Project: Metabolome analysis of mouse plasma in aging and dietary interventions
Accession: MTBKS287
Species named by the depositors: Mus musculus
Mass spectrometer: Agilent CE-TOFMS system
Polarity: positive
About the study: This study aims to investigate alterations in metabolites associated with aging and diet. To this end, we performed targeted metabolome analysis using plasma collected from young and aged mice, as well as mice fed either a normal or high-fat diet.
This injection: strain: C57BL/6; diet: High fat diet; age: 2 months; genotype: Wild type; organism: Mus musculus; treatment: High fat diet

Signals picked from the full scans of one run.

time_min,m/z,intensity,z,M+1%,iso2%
5.85,164.984,2.7e3,-,-,-
5.86,65.874,1.1e4,-,-,-
5.86,66.230,8.0e3,-,-,-
5.87,425.219,7.0e3,-,-,-
5.87,151.088,4.0e3,-,-,-
5.87,93.049,3.4e3,-,-,-
5.88,66.568,4.9e3,-,-,-
5.89,97.170,3.9e3,-,-,-
5.91,107.069,3.6e3,-,-,-
6.01,66.738,4.2e3,-,-,-
6.04,66.206,9.4e3,-,-,-
6.04,67.332,2.6e3,-,-,-
6.05,65.855,1.1e4,-,-,-
6.05,66.785,3.7e3,-,-,-
6.05,68.072,2.8e3,-,-,-
6.05,297.245,2.6e3,-,-,-
6.06,66.399,5.8e3,-,-,-
6.08,66.343,6.8e3,-,-,-
6.08,135.027,2.8e3,-,-,-
6.09,158.089,3.4e3,-,-,-
6.11,153.031,6.7e3,-,-,-
6.11,164.984,2.6e3,-,-,-
6.13,66.888,3.4e3,-,-,-
6.14,93.050,3.9e3,-,-,-
6.15,425.219,6.3e3,-,-,-
6.15,151.095,4.1e3,-,-,-
6.16,64.979,2.9e3,-,-,-
6.17,97.172,3.9e3,-,-,-
6.18,66.408,5.9e3,-,-,-
6.22,67.002,3.0e3,-,-,-
6.22,457.353,2.8e3,-,-,-
6.24,65.874,1.1e4,-,-,-
6.26,122.059,4.2e3,-,-,-
6.26,162.991,3.7e3,-,-,-
6.26,67.323,2.7e3,-,-,-
6.31,56.974,1.1e4,-,-,-
6.31,441.189,1.0e4,1,33,-
6.31,327.229,8.4e3,1,21,-
6.31,341.246,6.6e3,-,-,-
6.31,138.032,6.2e3,-,-,-
6.31,415.282,6.0e3,-,-,-
6.31,326.209,4.4e3,-,-,-
6.31,459.313,4.0e3,-,-,-
6.31,269.191,3.8e3,-,-,-
6.31,503.338,3.5e3,-,-,-
6.31,473.329,2.7e3,1,34,-
6.32,659.992,1.2e4,-,-,-
6.32,371.255,7.1e3,-,-,-
6.32,79.990,5.8e3,-,-,-
6.32,132.992,3.6e3,-,-,-
6.32,274.876,3.0e3,-,-,-
6.33,106.949,1.1e4,-,-,-
6.33,124.923,5.7e3,-,-,-
6.33,385.279,4.9e3,-,-,-
6.33,429.305,4.6e3,1,22,-
6.33,190.911,4.4e3,-,-,-
6.33,547.358,3.0e3,-,-,-
6.35,66.272,6.7e3,-,-,-
6.35,357.246,3.1e3,-,-,-
6.36,65.822,1.1e4,-,-,-
6.37,67.011,3.1e3,-,-,-
6.41,66.761,3.8e3,-,-,-
6.41,66.870,3.5e3,-,-,-
6.41,83.149,2.6e3,-,-,-
6.43,66.596,4.4e3,-,-,-
6.43,297.232,2.6e3,-,-,-
6.45,116.986,4.2e3,-,-,-
6.47,66.427,5.9e3,-,-,-
6.48,66.634,4.4e3,-,-,-
6.48,66.672,4.3e3,-,-,-
6.48,107.069,4.3e3,-,-,-
6.48,93.053,3.2e3,-,-,-
6.51,66.917,3.4e3,-,-,-
6.52,151.089,4.1e3,-,-,-
6.52,66.794,3.7e3,-,-,-
6.52,68.071,2.8e3,-,-,-
6.53,425.220,5.8e3,-,-,-
6.54,66.983,3.1e3,-,-,-
6.56,66.305,7.0e3,-,-,-
6.56,93.050,3.7e3,-,-,-
6.57,68.017,4.1e3,-,-,-
6.57,83.149,2.7e3,-,-,-
6.57,135.027,2.7e3,-,-,-
6.59,153.035,5.3e3,-,-,-
6.59,67.021,3.1e3,-,-,-
6.59,68.076,2.6e3,-,-,-
6.61,162.995,3.1e3,-,-,-
6.62,66.936,3.2e3,-,-,-
6.63,162.991,3.5e3,-,-,-
6.65,66.437,5.8e3,-,-,-
6.66,65.977,9.2e3,-,-,-
6.66,66.024,8.7e3,-,-,-
6.66,151.095,4.1e3,-,-,-
6.66,67.025,3.2e3,-,-,-
6.68,107.072,4.0e3,-,-,-
6.68,87.080,2.6e3,-,-,-
6.69,66.160,1.3e4,-,-,-
6.69,297.239,2.7e3,-,-,-
6.71,68.024,4.1e3,-,-,-
6.71,67.295,2.8e3,-,-,-
6.72,425.213,6.3e3,-,-,-
6.77,70.065,9.4e3,-,-,-
6.77,489.318,4.4e3,1,32,-
6.78,66.799,3.7e3,-,-,-
6.81,93.049,3.4e3,-,-,-
6.82,66.568,4.5e3,-,-,-
6.82,66.955,3.2e3,-,-,-
6.86,151.095,3.6e3,-,-,-
6.87,64.980,2.6e3,-,-,-
6.89,66.181,1.3e4,-,-,-
6.89,162.991,3.6e3,-,-,-
6.91,107.069,4.0e3,-,-,-
6.91,66.813,3.5e3,-,-,-
6.91,117.009,2.7e3,-,-,-
6.95,66.879,3.6e3,-,-,-
6.96,97.171,5.0e3,-,-,-
6.97,66.160,1.3e4,-,-,-
6.97,162.995,3.3e3,-,-,-
6.98,66.451,5.7e3,-,-,-
7.02,64.975,2.6e3,-,-,-
7.03,66.314,6.8e3,-,-,-
7.03,385.291,2.6e3,-,-,-
7.05,151.095,3.7e3,-,-,-
7.06,457.353,3.0e3,-,-,-
7.07,425.220,6.4e3,-,-,-
7.07,311.260,4.0e3,-,-,-
7.07,67.162,3.5e3,-,-,-
7.08,66.181,1.3e4,-,-,-
7.08,66.230,8.1e3,-,-,-
7.11,116.986,4.1e3,-,-,-
7.11,93.051,3.7e3,-,-,-
7.11,67.276,2.8e3,-,-,-
7.14,66.493,5.3e3,-,-,-
7.17,67.021,3.1e3,-,-,-
7.18,377.330,3.3e3,-,-,-
7.19,66.469,5.4e3,-,-,-
7.19,69.000,5.0e3,-,-,-
7.21,162.995,3.5e3,-,-,-
7.22,165.063,4.7e3,-,-,-
7.22,66.789,3.9e3,-,-,-
7.25,117.092,9.9e3,-,-,-
7.25,288.254,6.5e3,-,-,-
7.26,425.220,6.7e3,-,-,-
7.26,66.352,6.4e3,-,-,-
7.28,66.160,1.3e4,-,-,-
7.28,64.019,3.5e3,-,-,-
7.29,151.095,4.3e3,-,-,-
7.29,457.353,2.8e3,-,-,-
7.29,64.984,2.8e3,-,-,-
7.29,83.149,2.6e3,-,-,-
7.32,75.080,6.0e3,-,-,-
7.32,68.998,5.1e3,-,-,-
7.38,67.162,3.5e3,-,-,-
7.39,297.239,2.7e3,-,-,-
7.39,67.309,2.6e3,-,-,-
7.41,66.441,5.6e3,-,-,-
7.42,68.020,4.0e3,-,-,-
7.44,93.049,3.4e3,-,-,-
7.44,152.130,3.1e3,-,-,-
7.45,622.028,1.3e4,-,-,-
7.45,55.037,9.7e3,-,-,-
7.45,66.230,7.9e3,-,-,-
7.45,66.606,4.6e3,-,-,-
7.45,316.287,3.2e3,-,-,-
7.46,65.827,1.2e4,-,-,-
7.46,107.073,3.9e3,-,-,-
7.46,66.978,3.1e3,-,-,-
7.47,66.024,8.9e3,-,-,-
7.48,66.206,8.9e3,-,-,-
7.49,311.254,4.7e3,-,-,-
7.49,162.991,3.9e3,-,-,-
7.49,64.020,2.9e3,-,-,-
7.52,66.738,4.0e3,-,-,-
7.52,457.353,2.7e3,-,-,-
7.54,93.050,3.3e3,-,-,-
7.57,251.073,3.4e3,-,-,-
7.59,205.196,7.9e3,-,-,-
7.61,425.213,6.8e3,-,-,-
7.61,66.677,4.5e3,-,-,-
7.61,66.917,3.2e3,-,-,-
7.62,66.160,1.3e4,-,-,-
7.62,66.315,7.1e3,-,-,-
7.62,183.211,2.9e3,-,-,-
7.63,67.323,2.7e3,-,-,-
7.64,297.239,2.6e3,-,-,-
7.65,67.200,3.1e3,-,-,-
7.66,182.033,3.0e3,-,-,-
7.67,65.874,1.1e4,-,-,-
7.67,165.063,4.7e3,-,-,-
7.67,66.898,3.3e3,-,-,-
7.68,153.031,6.2e3,-,-,-
7.68,67.171,3.6e3,-,-,-
7.69,97.212,2.7e3,-,-,-
7.73,93.053,3.2e3,-,-,-
7.74,66.024,9.1e3,-,-,-
7.74,68.998,5.1e3,-,-,-
7.74,66.738,4.2e3,-,-,-
7.75,64.016,3.7e3,-,-,-
7.76,66.427,5.8e3,-,-,-
7.76,67.332,2.6e3,-,-,-
